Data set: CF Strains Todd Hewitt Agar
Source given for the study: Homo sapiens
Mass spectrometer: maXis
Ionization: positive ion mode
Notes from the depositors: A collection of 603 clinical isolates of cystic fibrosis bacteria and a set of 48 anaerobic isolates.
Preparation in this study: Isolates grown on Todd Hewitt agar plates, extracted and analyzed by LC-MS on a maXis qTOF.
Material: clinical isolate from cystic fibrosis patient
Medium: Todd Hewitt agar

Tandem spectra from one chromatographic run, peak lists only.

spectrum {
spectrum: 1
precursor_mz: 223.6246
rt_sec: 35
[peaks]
82.069 <6>
84.080 <6>
84.959 <6>
101.979 <6>
110.071 <9>
112.075 <12>
120.082 <24>
125.071 <49>
135.091 <6>
136.109 <8>
154.073 <44>
155.079 <6>
158.060 <6>
179.059 <6>
181.132 <22>
181.170 <9>
209.127 <100>
210.128 <5>
}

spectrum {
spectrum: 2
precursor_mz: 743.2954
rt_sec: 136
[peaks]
131.081 <12>
168.067 <34>
204.087 <11>
228.089 <58>
248.035 <12>
318.116 <100>
319.119 <20>
320.117 <18>
357.213 <11>
365.037 <11>
373.102 <11>
389.192 <11>
417.202 <11>
492.233 <12>
521.206 <15>
551.146 <13>
643.405 <13>
663.262 <12>
}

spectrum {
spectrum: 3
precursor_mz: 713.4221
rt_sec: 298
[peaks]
76.885 <14>
120.081 <20>
155.098 <14>
195.145 <14>
212.137 <15>
212.166 <16>
213.168 <27>
230.115 <15>
237.755 <18>
244.130 <15>
284.135 <18>
353.231 <20>
408.132 <17>
473.275 <100>
474.277 <34>
489.023 <14>
598.307 <16>
632.354 <15>
}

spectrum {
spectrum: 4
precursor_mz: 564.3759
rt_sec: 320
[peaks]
102.089 <27>
102.961 <25>
187.088 <26>
217.076 <29>
240.138 <27>
280.222 <35>
319.968 <29>
326.897 <28>
335.820 <25>
339.096 <28>
353.160 <26>
376.228 <26>
400.864 <28>
432.023 <33>
469.980 <25>
545.965 <27>
555.374 <27>
564.381 <100>
}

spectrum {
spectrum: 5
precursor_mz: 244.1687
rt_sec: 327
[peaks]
105.033 <15>
116.969 <13>
118.853 <9>
130.067 <17>
130.083 <14>
131.006 <11>
131.940 <11>
133.071 <11>
136.930 <10>
158.061 <13>
159.069 <93>
162.055 <11>
172.076 <66>
173.078 <22>
173.109 <10>
184.073 <9>
201.142 <13>
244.166 <100>
}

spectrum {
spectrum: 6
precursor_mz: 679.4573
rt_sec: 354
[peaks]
115.962 <7>
132.127 <7>
168.056 <9>
211.142 <7>
228.135 <7>
253.126 <7>
276.060 <7>
283.950 <8>
297.322 <8>
306.855 <7>
370.155 <7>
443.262 <7>
468.166 <7>
583.035 <7>
586.323 <7>
589.996 <7>
641.776 <10>
679.457 <100>
}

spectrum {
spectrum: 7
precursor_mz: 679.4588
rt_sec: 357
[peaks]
102.065 <11>
209.096 <16>
210.046 <12>
210.222 <14>
229.949 <13>
245.017 <12>
330.977 <11>
332.969 <13>
390.995 <15>
403.096 <12>
429.720 <12>
437.185 <14>
460.226 <12>
468.300 <12>
515.999 <11>
530.358 <11>
620.072 <11>
679.460 <100>
}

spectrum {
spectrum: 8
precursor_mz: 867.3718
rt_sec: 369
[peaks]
453.167 <100>
454.172 <29>
455.168 <11>
}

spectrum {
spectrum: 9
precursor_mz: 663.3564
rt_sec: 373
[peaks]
105.067 <9>
111.146 <9>
167.073 <8>
183.150 <9>
198.086 <8>
219.019 <9>
226.960 <8>
263.142 <8>
300.268 <9>
304.784 <9>
370.668 <9>
379.682 <8>
404.186 <8>
437.196 <33>
437.286 <9>
438.195 <15>
563.074 <10>
663.358 <100>
}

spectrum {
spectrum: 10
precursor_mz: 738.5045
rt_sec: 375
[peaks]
107.084 <24>
132.105 <26>
169.027 <24>
224.928 <21>
233.183 <21>
252.135 <21>
304.045 <21>
321.046 <21>
324.141 <22>
327.040 <24>
419.028 <24>
429.160 <23>
437.187 <55>
438.196 <55>
453.188 <25>
485.273 <21>
735.338 <22>
738.510 <100>
}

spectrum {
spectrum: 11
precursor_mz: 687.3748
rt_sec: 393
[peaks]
159.042 <6>
223.045 <6>
226.116 <7>
230.119 <6>
236.146 <6>
317.140 <7>
335.155 <30>
336.150 <7>
353.164 <24>
355.169 <8>
379.927 <6>
387.137 <7>
409.189 <100>
410.191 <41>
411.185 <12>
605.379 <7>
611.170 <7>
685.439 <7>
}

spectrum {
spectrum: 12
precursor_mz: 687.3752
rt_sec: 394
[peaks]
131.001 <11>
259.719 <12>
323.998 <12>
335.155 <16>
336.155 <18>
348.268 <10>
353.165 <22>
354.112 <12>
354.168 <16>
372.174 <10>
408.885 <12>
409.189 <100>
410.187 <30>
411.195 <10>
412.206 <15>
447.319 <12>
595.332 <15>
611.725 <11>
}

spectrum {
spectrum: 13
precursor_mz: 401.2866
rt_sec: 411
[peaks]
107.966 <10>
112.114 <10>
145.095 <10>
155.121 <10>
155.996 <11>
193.101 <12>
202.127 <12>
213.053 <11>
214.993 <10>
220.962 <10>
221.125 <11>
281.241 <11>
298.194 <13>
307.197 <12>
326.250 <10>
340.312 <12>
399.222 <10>
401.285 <100>
}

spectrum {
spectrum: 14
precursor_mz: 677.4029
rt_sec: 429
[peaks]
80.053 <14>
89.056 <15>
102.065 <16>
168.915 <13>
198.892 <13>
261.172 <21>
267.097 <13>
317.770 <15>
337.098 <17>
365.911 <14>
397.242 <15>
414.947 <12>
421.142 <13>
428.694 <13>
434.960 <13>
607.388 <14>
671.586 <13>
677.403 <100>
}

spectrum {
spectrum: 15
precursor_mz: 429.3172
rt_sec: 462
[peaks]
112.995 <9>
115.033 <9>
135.834 <9>
139.095 <7>
162.100 <7>
167.024 <9>
176.063 <7>
196.046 <9>
258.024 <7>
272.990 <7>
285.060 <7>
289.982 <7>
306.100 <8>
307.200 <9>
353.103 <13>
353.189 <8>
368.352 <8>
429.315 <100>
}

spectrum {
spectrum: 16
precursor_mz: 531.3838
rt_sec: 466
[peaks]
82.946 <7>
150.133 <7>
173.135 <8>
174.994 <7>
175.026 <7>
184.157 <7>
185.078 <8>
194.948 <8>
216.138 <7>
249.125 <9>
255.237 <8>
317.866 <7>
352.099 <8>
357.153 <7>
415.186 <8>
452.235 <8>
461.963 <9>
531.386 <100>
}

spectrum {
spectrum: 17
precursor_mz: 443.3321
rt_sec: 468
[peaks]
102.091 <13>
116.069 <11>
118.078 <11>
120.070 <11>
123.081 <13>
123.117 <14>
165.019 <16>
194.116 <13>
198.954 <12>
220.971 <10>
249.282 <16>
283.266 <11>
317.189 <11>
324.191 <11>
340.322 <12>
353.230 <10>
407.205 <12>
443.335 <100>
}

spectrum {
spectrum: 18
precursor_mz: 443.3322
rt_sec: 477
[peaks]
70.046 <10>
95.081 <11>
160.099 <12>
180.136 <12>
184.897 <8>
191.123 <10>
202.107 <9>
224.880 <8>
264.960 <12>
270.932 <8>
293.081 <9>
293.149 <9>
353.227 <10>
359.238 <8>
367.338 <12>
400.183 <8>
440.964 <8>
443.333 <100>
}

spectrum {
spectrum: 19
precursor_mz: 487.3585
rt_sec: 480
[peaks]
123.079 <12>
137.988 <14>
161.092 <14>
162.077 <11>
163.081 <17>
172.975 <11>
176.975 <10>
213.059 <10>
235.905 <10>
281.164 <9>
282.809 <11>
315.174 <13>
335.219 <11>
425.215 <10>
441.319 <13>
484.287 <11>
485.304 <13>
487.358 <100>
}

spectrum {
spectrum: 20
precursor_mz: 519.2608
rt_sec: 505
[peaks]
124.083 <12>
157.083 <11>
174.897 <9>
180.059 <9>
204.929 <9>
251.049 <18>
251.148 <13>
255.117 <8>
285.299 <8>
306.194 <10>
314.970 <10>
335.299 <9>
363.169 <17>
364.175 <9>
365.337 <9>
428.242 <11>
517.367 <10>
519.262 <100>
}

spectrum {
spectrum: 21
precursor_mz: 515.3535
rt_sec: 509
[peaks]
95.085 <12>
133.971 <10>
167.073 <11>
202.183 <11>
206.988 <10>
209.076 <11>
235.874 <11>
250.845 <11>
251.050 <24>
252.044 <12>
283.261 <16>
296.350 <10>
307.108 <22>
331.180 <10>
353.283 <11>
363.170 <21>
364.176 <10>
515.358 <100>
}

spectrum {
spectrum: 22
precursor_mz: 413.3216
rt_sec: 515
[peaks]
102.091 <10>
130.996 <9>
156.978 <6>
169.081 <9>
193.104 <9>
224.046 <10>
228.991 <9>
240.917 <7>
267.172 <9>
289.214 <8>
301.129 <9>
314.141 <10>
328.079 <8>
352.357 <10>
371.158 <9>
379.837 <10>
411.468 <6>
413.320 <100>
}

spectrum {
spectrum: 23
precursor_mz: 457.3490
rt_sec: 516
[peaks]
107.086 <9>
125.039 <11>
128.954 <15>
137.097 <13>
145.102 <12>
147.113 <9>
172.064 <8>
173.100 <11>
176.062 <10>
184.884 <15>
205.108 <8>
207.040 <8>
266.003 <13>
271.089 <12>
310.197 <10>
352.360 <11>
417.250 <9>
457.349 <100>
}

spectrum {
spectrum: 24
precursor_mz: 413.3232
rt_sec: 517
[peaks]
91.052 <10>
106.076 <15>
149.131 <13>
153.055 <10>
162.054 <12>
185.888 <10>
189.045 <12>
192.102 <10>
203.990 <10>
214.180 <15>
285.140 <13>
295.221 <10>
312.297 <13>
339.230 <10>
355.138 <9>
371.951 <10>
411.470 <9>
413.322 <100>
}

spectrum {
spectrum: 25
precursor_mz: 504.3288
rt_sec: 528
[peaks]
102.063 <14>
121.101 <14>
147.120 <27>
152.085 <14>
162.148 <20>
190.121 <25>
197.080 <16>
208.137 <25>
219.146 <15>
236.121 <19>
247.094 <14>
253.142 <15>
442.291 <21>
444.303 <31>
445.304 <25>
448.267 <15>
501.385 <14>
504.327 <100>
}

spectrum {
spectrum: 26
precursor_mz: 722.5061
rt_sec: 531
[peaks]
135.089 <7>
162.044 <7>
177.116 <7>
185.105 <11>
277.158 <8>
300.164 <7>
476.457 <7>
496.264 <8>
522.340 <9>
551.344 <12>
578.522 <8>
580.537 <7>
607.389 <9>
635.372 <8>
663.438 <8>
664.453 <13>
685.430 <100>
685.515 <16>
}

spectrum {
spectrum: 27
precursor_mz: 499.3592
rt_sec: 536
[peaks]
102.095 <11>
146.030 <9>
212.241 <12>
226.181 <11>
234.109 <12>
261.076 <10>
281.167 <12>
286.287 <13>
287.202 <9>
298.252 <10>
301.205 <10>
335.227 <22>
356.898 <9>
360.236 <10>
423.883 <12>
466.366 <11>
496.312 <25>
499.358 <100>
}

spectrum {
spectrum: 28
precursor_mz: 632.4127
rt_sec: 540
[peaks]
162.047 <12>
177.173 <12>
179.073 <13>
188.076 <12>
218.140 <13>
235.173 <14>
251.094 <12>
262.144 <12>
306.139 <12>
460.276 <24>
519.297 <13>
520.288 <20>
521.297 <17>
572.391 <19>
573.405 <25>
574.471 <12>
630.391 <14>
632.408 <100>
}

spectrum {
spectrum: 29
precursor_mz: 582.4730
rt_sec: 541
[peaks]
115.042 <20>
123.081 <11>
123.116 <12>
167.927 <11>
205.137 <12>
230.963 <11>
271.171 <11>
311.295 <53>
312.298 <17>
317.183 <12>
326.214 <12>
335.195 <19>
368.352 <100>
369.354 <38>
370.352 <12>
421.251 <27>
422.269 <12>
582.472 <29>
}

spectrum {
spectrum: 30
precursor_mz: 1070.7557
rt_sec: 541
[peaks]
209.226 <15>
220.164 <22>
221.172 <47>
222.181 <35>
236.163 <43>
250.174 <27>
266.173 <18>
315.019 <13>
362.313 <17>
403.355 <16>
406.219 <12>
406.318 <13>
408.307 <39>
411.310 <14>
685.433 <100>
685.513 <16>
686.439 <45>
686.798 <13>
}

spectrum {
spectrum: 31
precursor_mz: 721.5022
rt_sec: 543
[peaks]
123.116 <12>
133.091 <13>
265.248 <13>
282.074 <12>
288.149 <14>
343.146 <14>
495.261 <35>
551.325 <33>
579.534 <20>
607.385 <29>
608.394 <18>
609.377 <13>
609.407 <13>
663.464 <19>
664.453 <17>
685.436 <100>
718.452 <21>
719.456 <14>
}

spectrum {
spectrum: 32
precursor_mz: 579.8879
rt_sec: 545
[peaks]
87.045 <29>
115.039 <14>
117.089 <18>
144.074 <15>
175.165 <17>
191.898 <14>
201.192 <15>
221.130 <13>
229.138 <16>
237.145 <14>
267.129 <13>
317.181 <14>
319.263 <16>
367.341 <16>
368.349 <100>
443.148 <19>
465.351 <15>
577.335 <16>
}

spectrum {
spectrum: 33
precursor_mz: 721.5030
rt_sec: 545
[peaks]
107.968 <20>
161.104 <17>
162.052 <17>
165.998 <13>
199.116 <13>
213.009 <13>
266.103 <15>
378.195 <15>
495.262 <26>
551.319 <35>
552.326 <17>
577.527 <17>
607.386 <29>
608.378 <17>
663.445 <27>
685.431 <100>
686.422 <14>
719.447 <14>
}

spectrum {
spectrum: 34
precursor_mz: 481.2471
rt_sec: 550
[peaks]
123.114 <5>
175.118 <5>
221.160 <6>
246.244 <6>
260.235 <6>
261.162 <6>
275.075 <6>
276.077 <6>
308.002 <5>
341.188 <5>
342.777 <5>
343.285 <5>
368.196 <5>
424.993 <5>
425.183 <15>
426.174 <5>
478.329 <5>
481.249 <100>
}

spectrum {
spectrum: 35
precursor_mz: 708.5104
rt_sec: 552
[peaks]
240.149 <19>
283.120 <34>
368.238 <26>
374.155 <18>
385.242 <19>
399.209 <17>
438.896 <21>
487.429 <18>
495.273 <30>
498.281 <18>
551.329 <100>
551.524 <18>
607.391 <57>
608.393 <34>
663.457 <48>
664.452 <27>
665.463 <29>
705.520 <29>
}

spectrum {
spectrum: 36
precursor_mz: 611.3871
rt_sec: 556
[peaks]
87.047 <16>
89.057 <9>
107.966 <9>
109.871 <12>
200.128 <11>
203.121 <11>
218.919 <10>
220.133 <14>
229.138 <9>
306.141 <12>
330.117 <10>
392.230 <9>
533.359 <9>
549.048 <12>
555.232 <10>
564.319 <10>
590.379 <11>
611.387 <100>
}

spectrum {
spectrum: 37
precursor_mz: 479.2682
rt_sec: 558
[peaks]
123.042 <12>
150.933 <10>
184.886 <18>
184.954 <10>
199.170 <8>
200.150 <8>
215.915 <7>
255.098 <10>
277.181 <7>
281.054 <12>
310.281 <9>
315.319 <12>
341.170 <10>
349.185 <7>
421.848 <8>
476.401 <8>
477.222 <7>
479.268 <100>
}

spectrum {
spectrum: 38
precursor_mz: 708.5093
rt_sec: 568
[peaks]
108.092 <16>
117.063 <16>
117.090 <14>
188.101 <15>
233.171 <29>
382.764 <13>
495.271 <24>
496.273 <22>
551.326 <65>
552.331 <33>
587.441 <13>
607.389 <69>
608.394 <39>
663.450 <100>
664.394 <14>
664.450 <18>
705.514 <15>
706.492 <15>
}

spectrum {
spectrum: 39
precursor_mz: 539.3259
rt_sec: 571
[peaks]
97.098 <12>
135.085 <11>
147.111 <14>
192.142 <12>
195.109 <12>
220.136 <15>
263.120 <12>
264.127 <27>
281.284 <13>
282.276 <37>
311.292 <19>
371.165 <17>
474.438 <14>
484.384 <13>
492.317 <12>
536.608 <14>
537.325 <13>
539.326 <100>
}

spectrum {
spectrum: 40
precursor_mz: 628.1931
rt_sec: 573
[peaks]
168.061 <26>
208.800 <16>
223.065 <90>
224.121 <17>
258.081 <16>
265.013 <17>
285.012 <23>
299.063 <30>
303.009 <22>
355.070 <100>
356.067 <44>
357.063 <21>
371.100 <58>
372.099 <35>
373.104 <19>
429.087 <25>
445.135 <24>
447.109 <37>
}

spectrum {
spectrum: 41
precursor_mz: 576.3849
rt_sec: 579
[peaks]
112.900 <9>
133.101 <9>
144.077 <9>
166.088 <16>
188.105 <16>
200.100 <8>
209.220 <11>
210.112 <10>
305.173 <9>
315.242 <9>
320.879 <8>
515.331 <9>
537.310 <100>
538.308 <28>
569.304 <8>
574.436 <21>
574.523 <12>
576.391 <42>
}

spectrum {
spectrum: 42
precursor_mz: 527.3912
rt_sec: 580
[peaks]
79.057 <13>
134.091 <15>
199.061 <14>
202.902 <12>
227.124 <11>
229.145 <11>
268.304 <13>
302.196 <12>
329.251 <12>
332.067 <12>
341.258 <11>
377.203 <12>
389.184 <12>
411.198 <11>
501.338 <12>
525.337 <12>
525.464 <11>
527.391 <100>
}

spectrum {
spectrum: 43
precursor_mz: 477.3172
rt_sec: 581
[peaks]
58.047 <14>
97.063 <16>
109.099 <15>
115.099 <17>
125.066 <17>
138.135 <16>
153.055 <74>
189.160 <15>
193.040 <15>
217.169 <14>
222.119 <14>
307.111 <19>
311.288 <26>
365.189 <24>
375.332 <15>
474.271 <15>
475.321 <22>
477.317 <100>
}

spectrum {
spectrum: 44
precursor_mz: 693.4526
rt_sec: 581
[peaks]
211.093 <13>
223.163 <8>
306.176 <8>
334.153 <8>
438.215 <17>
473.355 <9>
483.361 <8>
495.254 <8>
505.348 <18>
506.351 <12>
549.478 <11>
607.377 <9>
648.502 <9>
663.814 <9>
689.457 <9>
690.471 <8>
691.452 <20>
693.451 <100>
}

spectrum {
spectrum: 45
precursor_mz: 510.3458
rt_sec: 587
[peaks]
99.119 <12>
101.064 <16>
118.087 <21>
122.095 <12>
149.023 <100>
150.027 <22>
167.035 <35>
175.142 <12>
198.963 <15>
209.171 <13>
210.118 <12>
217.187 <12>
264.175 <11>
387.865 <15>
463.410 <12>
507.325 <24>
507.375 <15>
510.345 <27>
}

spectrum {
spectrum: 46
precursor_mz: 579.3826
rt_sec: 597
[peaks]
129.054 <12>
165.090 <10>
206.905 <10>
230.199 <10>
281.165 <15>
299.245 <11>
315.107 <12>
393.198 <10>
431.273 <10>
434.251 <11>
466.234 <13>
467.256 <10>
524.268 <10>
537.310 <15>
538.304 <13>
559.855 <12>
577.367 <35>
579.385 <100>
}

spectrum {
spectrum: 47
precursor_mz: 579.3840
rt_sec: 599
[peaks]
127.105 <14>
128.075 <16>
137.055 <15>
177.101 <16>
184.131 <16>
184.889 <13>
288.240 <14>
294.146 <15>
299.225 <18>
326.307 <18>
371.161 <28>
372.357 <13>
523.331 <17>
537.311 <15>
576.858 <15>
576.954 <13>
577.366 <73>
579.386 <100>
}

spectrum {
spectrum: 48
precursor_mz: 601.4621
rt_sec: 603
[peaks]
103.019 <5>
140.044 <6>
166.862 <5>
176.034 <6>
232.064 <5>
258.186 <5>
304.856 <5>
329.236 <5>
421.268 <5>
431.280 <5>
434.247 <5>
487.327 <6>
518.426 <5>
554.318 <5>
569.558 <5>
581.490 <5>
599.323 <5>
601.463 <100>
}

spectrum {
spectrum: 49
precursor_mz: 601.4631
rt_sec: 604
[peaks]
192.819 <5>
197.124 <5>
203.123 <6>
224.168 <6>
229.003 <5>
267.936 <6>
295.194 <7>
314.186 <5>
343.133 <5>
375.254 <5>
400.767 <7>
405.958 <6>
483.390 <6>
488.196 <5>
545.376 <6>
566.573 <5>
579.536 <5>
601.462 <100>
}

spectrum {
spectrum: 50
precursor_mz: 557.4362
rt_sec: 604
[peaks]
107.970 <7>
184.889 <7>
189.138 <7>
194.956 <6>
208.137 <7>
228.865 <7>
243.283 <6>
297.010 <7>
311.288 <10>
335.236 <7>
344.025 <6>
445.243 <7>
457.277 <9>
458.794 <7>
485.389 <6>
515.326 <7>
554.879 <15>
557.436 <100>
}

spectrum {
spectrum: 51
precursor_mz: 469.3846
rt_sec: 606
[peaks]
86.100 <11>
109.105 <10>
128.112 <10>
137.135 <9>
171.139 <13>
239.152 <9>
242.949 <15>
254.171 <11>
311.083 <17>
326.928 <9>
389.337 <9>
403.155 <10>
411.033 <11>
458.709 <11>
466.468 <9>
467.197 <17>
467.298 <10>
469.385 <100>
}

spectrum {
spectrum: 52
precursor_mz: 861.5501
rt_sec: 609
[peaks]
415.175 <75>
416.174 <37>
471.236 <100>
472.244 <21>
527.300 <89>
528.302 <33>
529.307 <27>
563.225 <47>
581.239 <21>
582.238 <36>
584.376 <18>
619.287 <21>
637.296 <31>
638.303 <17>
675.353 <24>
731.423 <24>
858.538 <23>
861.555 <25>
}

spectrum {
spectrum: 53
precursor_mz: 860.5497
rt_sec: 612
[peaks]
117.095 <15>
243.213 <13>
298.305 <12>
379.205 <15>
415.174 <21>
452.257 <13>
471.234 <23>
487.311 <13>
498.109 <13>
527.304 <20>
581.248 <14>
596.156 <14>
638.323 <18>
639.444 <16>
640.399 <13>
858.536 <13>
858.620 <15>
860.549 <100>
}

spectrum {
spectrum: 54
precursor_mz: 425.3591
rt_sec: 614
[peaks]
97.063 <8>
109.103 <6>
133.087 <10>
191.181 <6>
202.084 <6>
210.894 <6>
214.250 <7>
254.251 <7>
289.173 <6>
299.287 <6>
350.252 <6>
375.256 <8>
392.269 <7>
407.293 <7>
422.497 <7>
423.326 <100>
423.404 <6>
425.356 <64>
}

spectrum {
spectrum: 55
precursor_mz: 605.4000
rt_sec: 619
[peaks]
107.094 <13>
109.120 <12>
113.063 <13>
179.071 <13>
189.052 <14>
227.085 <14>
276.159 <19>
288.116 <12>
321.131 <21>
433.247 <23>
490.307 <36>
493.272 <17>
494.265 <12>
495.266 <23>
545.375 <20>
602.439 <69>
603.431 <100>
605.401 <50>
}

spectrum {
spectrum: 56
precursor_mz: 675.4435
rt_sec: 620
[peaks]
118.085 <19>
133.082 <17>
138.060 <17>
175.083 <16>
186.123 <16>
201.169 <16>
206.147 <16>
207.122 <15>
247.828 <18>
264.132 <16>
363.189 <17>
371.241 <16>
381.904 <15>
441.372 <17>
671.461 <16>
673.369 <18>
673.483 <28>
675.445 <100>
}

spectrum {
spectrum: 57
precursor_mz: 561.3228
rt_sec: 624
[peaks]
134.029 <16>
251.054 <13>
282.279 <51>
307.109 <22>
310.310 <31>
363.169 <100>
364.175 <40>
390.704 <13>
402.174 <12>
419.231 <49>
420.235 <13>
475.293 <16>
515.310 <15>
558.453 <14>
559.377 <42>
559.515 <40>
559.814 <17>
561.324 <84>
}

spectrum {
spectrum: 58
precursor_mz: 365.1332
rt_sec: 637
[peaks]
88.080 <99>
96.047 <79>
121.100 <76>
162.044 <80>
179.107 <65>
182.899 <44>
184.176 <79>
185.890 <100>
186.884 <55>
199.027 <76>
219.136 <63>
231.183 <77>
243.097 <68>
259.216 <76>
285.302 <48>
287.158 <58>
324.320 <65>
349.318 <49>
}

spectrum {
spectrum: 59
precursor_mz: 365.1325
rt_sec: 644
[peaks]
85.905 <61>
90.973 <96>
97.060 <97>
124.088 <74>
125.096 <100>
135.119 <74>
137.132 <72>
159.111 <79>
183.180 <99>
184.191 <84>
196.212 <62>
215.128 <55>
234.227 <58>
249.978 <71>
292.137 <62>
326.344 <57>
350.320 <83>
363.328 <50>
}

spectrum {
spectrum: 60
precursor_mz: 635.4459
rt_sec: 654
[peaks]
133.084 <13>
175.136 <12>
210.948 <12>
216.920 <15>
217.187 <13>
311.289 <16>
327.241 <12>
363.955 <12>
378.884 <12>
429.488 <11>
467.193 <24>
521.314 <18>
521.359 <14>
523.318 <21>
524.337 <15>
599.873 <12>
633.432 <65>
635.450 <100>
}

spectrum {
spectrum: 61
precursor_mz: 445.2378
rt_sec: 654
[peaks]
85.100 <14>
158.963 <18>
162.067 <14>
175.037 <15>
184.098 <12>
192.066 <13>
205.193 <12>
235.241 <15>
308.330 <12>
330.688 <14>
333.183 <12>
339.248 <14>
345.162 <16>
360.217 <12>
399.226 <28>
399.296 <12>
443.337 <21>
445.233 <100>
}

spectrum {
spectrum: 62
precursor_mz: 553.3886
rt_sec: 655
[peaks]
87.047 <11>
95.087 <10>
117.074 <11>
124.043 <11>
241.182 <12>
263.197 <19>
268.297 <12>
313.178 <100>
314.184 <29>
314.219 <10>
362.220 <12>
548.340 <12>
550.629 <92>
550.692 <23>
550.740 <11>
551.352 <28>
551.631 <79>
553.391 <67>
}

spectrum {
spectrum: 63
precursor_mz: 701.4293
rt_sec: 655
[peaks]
111.117 <5>
145.083 <5>
175.136 <5>
217.920 <5>
228.159 <5>
258.164 <7>
264.181 <5>
398.995 <5>
526.341 <6>
553.405 <8>
563.511 <6>
634.430 <6>
635.372 <6>
645.358 <6>
660.448 <5>
699.438 <6>
699.481 <6>
701.432 <100>
}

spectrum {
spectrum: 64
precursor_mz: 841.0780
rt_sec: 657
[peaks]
87.044 <39>
108.090 <33>
200.124 <74>
203.130 <43>
214.136 <32>
229.137 <29>
233.169 <58>
235.157 <30>
258.158 <49>
261.171 <56>
316.202 <28>
319.220 <40>
319.743 <30>
345.232 <29>
396.259 <27>
515.331 <33>
679.450 <32>
841.075 <100>
}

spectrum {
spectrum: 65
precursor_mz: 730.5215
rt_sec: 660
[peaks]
87.042 <18>
172.032 <15>
207.126 <17>
215.164 <30>
239.093 <31>
257.097 <22>
274.210 <19>
341.203 <16>
370.790 <16>
455.865 <25>
542.392 <16>
555.414 <15>
685.438 <15>
687.441 <15>
727.475 <34>
728.462 <16>
728.471 <20>
730.517 <100>
}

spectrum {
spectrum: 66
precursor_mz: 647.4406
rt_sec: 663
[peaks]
149.055 <16>
210.968 <16>
229.072 <23>
286.138 <19>
300.952 <15>
322.158 <14>
339.841 <15>
373.250 <15>
377.217 <16>
378.224 <22>
387.165 <19>
416.279 <18>
482.222 <14>
535.329 <19>
644.548 <15>
645.407 <14>
645.500 <18>
647.441 <100>
}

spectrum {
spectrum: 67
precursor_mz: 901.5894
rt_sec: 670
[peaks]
117.089 <11>
157.123 <7>
158.975 <11>
173.119 <9>
175.131 <9>
177.147 <8>
186.132 <8>
299.253 <7>
321.189 <9>
327.296 <8>
371.239 <7>
389.252 <9>
394.245 <8>
560.883 <8>
593.470 <7>
633.881 <9>
899.160 <7>
901.588 <100>
}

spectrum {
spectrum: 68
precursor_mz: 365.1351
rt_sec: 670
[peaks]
149.133 <71>
183.088 <96>
183.186 <84>
184.182 <84>
184.884 <94>
207.080 <64>
225.217 <68>
236.898 <74>
256.263 <57>
259.079 <65>
260.120 <75>
284.306 <75>
306.163 <64>
306.205 <83>
309.837 <72>
312.323 <81>
334.975 <100>
365.135 <81>
}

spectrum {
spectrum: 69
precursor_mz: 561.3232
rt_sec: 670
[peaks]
176.064 <16>
183.067 <19>
239.947 <16>
282.286 <19>
309.323 <17>
327.334 <24>
379.818 <21>
399.981 <21>
422.866 <18>
475.287 <17>
515.326 <22>
517.337 <22>
540.465 <18>
558.437 <21>
559.325 <16>
559.379 <100>
559.516 <83>
561.326 <51>
}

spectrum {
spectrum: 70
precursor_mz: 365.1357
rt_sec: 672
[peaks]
80.951 <68>
90.976 <100>
93.069 <60>
109.097 <63>
118.089 <40>
123.119 <44>
148.092 <37>
162.151 <42>
163.120 <44>
179.092 <35>
183.185 <73>
184.895 <56>
195.171 <59>
226.936 <42>
229.098 <38>
264.751 <45>
277.182 <46>
349.319 <39>
}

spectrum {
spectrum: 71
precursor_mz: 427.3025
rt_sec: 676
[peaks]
90.980 <13>
96.922 <12>
121.102 <11>
170.121 <11>
176.066 <15>
213.105 <11>
240.970 <11>
293.013 <13>
354.749 <11>
357.140 <10>
371.155 <15>
387.302 <11>
424.436 <11>
424.518 <14>
425.017 <12>
425.206 <11>
425.373 <19>
427.302 <100>
}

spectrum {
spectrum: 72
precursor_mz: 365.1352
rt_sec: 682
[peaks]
83.086 <70>
85.100 <84>
93.072 <54>
149.010 <70>
158.959 <59>
170.083 <80>
183.185 <62>
184.887 <63>
199.131 <100>
211.131 <82>
215.970 <51>
233.089 <87>
237.097 <54>
238.004 <66>
262.124 <64>
319.133 <58>
324.331 <51>
363.137 <50>
}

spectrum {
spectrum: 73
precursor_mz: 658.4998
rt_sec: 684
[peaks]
117.091 <13>
225.073 <13>
315.143 <11>
377.204 <14>
402.226 <9>
432.241 <11>
432.762 <9>
457.344 <9>
467.187 <8>
469.222 <8>
544.364 <27>
545.354 <8>
546.379 <13>
547.377 <10>
549.342 <18>
606.916 <8>
656.484 <49>
658.504 <100>
}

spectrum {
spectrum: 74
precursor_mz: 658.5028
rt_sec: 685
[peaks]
158.965 <10>
169.166 <8>
179.073 <7>
210.891 <7>
226.967 <7>
280.708 <7>
370.244 <7>
434.257 <7>
435.293 <8>
501.384 <8>
544.141 <8>
544.365 <15>
546.376 <30>
547.379 <8>
548.375 <7>
601.453 <8>
656.487 <44>
658.501 <100>
}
